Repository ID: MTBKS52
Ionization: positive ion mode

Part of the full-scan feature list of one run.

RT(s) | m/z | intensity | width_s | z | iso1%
425 | 157.043 | 2.0e0 | 6 | - | -
426 | 117.955 | 6.9e0 | 3 | - | -
426 | 110.518 | 3.0e0 | 4 | - | -
426 | 138.977 | 5.1e0 | 4 | - | -
426 | 129.947 | 3.9e0 | 5 | - | -
427 | 100.511 | 2.1e1 | 8 | - | -
427 | 159.116 | 1.1e1 | 4 | - | -
427 | 257.186 | 1.1e1 | 5 | - | -
427 | 384.149 | 1.0e1 | 5 | - | -
428 | 149.134 | 2.6e1 | 6 | - | -
428 | 177.133 | 1.2e1 | 7 | - | -
428 | 140.997 | 4.1e0 | 5 | - | -
428 | 385.156 | 3.0e1 | 5 | - | -
428 | 391.287 | 5.1e0 | 3 | - | -
429 | 365.144 | 2.0e1 | 4 | - | -
429 | 102.017 | 7.8e0 | 7 | - | -
429 | 424.155 | 6.1e0 | 4 | - | -
431 | 115.970 | 1.5e1 | 3 | - | -
431 | 169.978 | 1.4e1 | 5 | - | -
432 | 235.172 | 1.0e1 | 5 | - | -
433 | 111.984 | 2.3e1 | 3 | - | -
433 | 297.069 | 4.4e0 | 4 | - | -
434 | 130.008 | 7.1e0 | 6 | - | -
434 | 112.517 | 5.4e0 | 11 | - | -
434 | 239.900 | 3.0e0 | 5 | - | -
434 | 425.149 | 3.0e0 | 3 | - | -
435 | 125.972 | 5.1e0 | 4 | - | -
435 | 159.976 | 1.2e1 | 3 | - | -
435 | 156.970 | 1.0e1 | 3 | - | -
435 | 147.974 | 3.0e0 | 3 | - | -
435 | 101.074 | 3.0e0 | 4 | - | -
435 | 101.006 | 2.0e0 | 3 | - | -
436 | 158.010 | 1.7e1 | 5 | - | -
436 | 176.979 | 7.1e0 | 7 | - | -
436 | 527.153 | 2.7e1 | 5 | - | -
436 | 195.926 | 3.0e0 | 5 | - | -
436 | 135.078 | 2.0e0 | 6 | - | -
437 | 153.951 | 3.0e0 | 4 | - | -
437 | 195.139 | 3.0e0 | 4 | - | -
437 | 574.128 | 2.0e0 | 7 | - | -
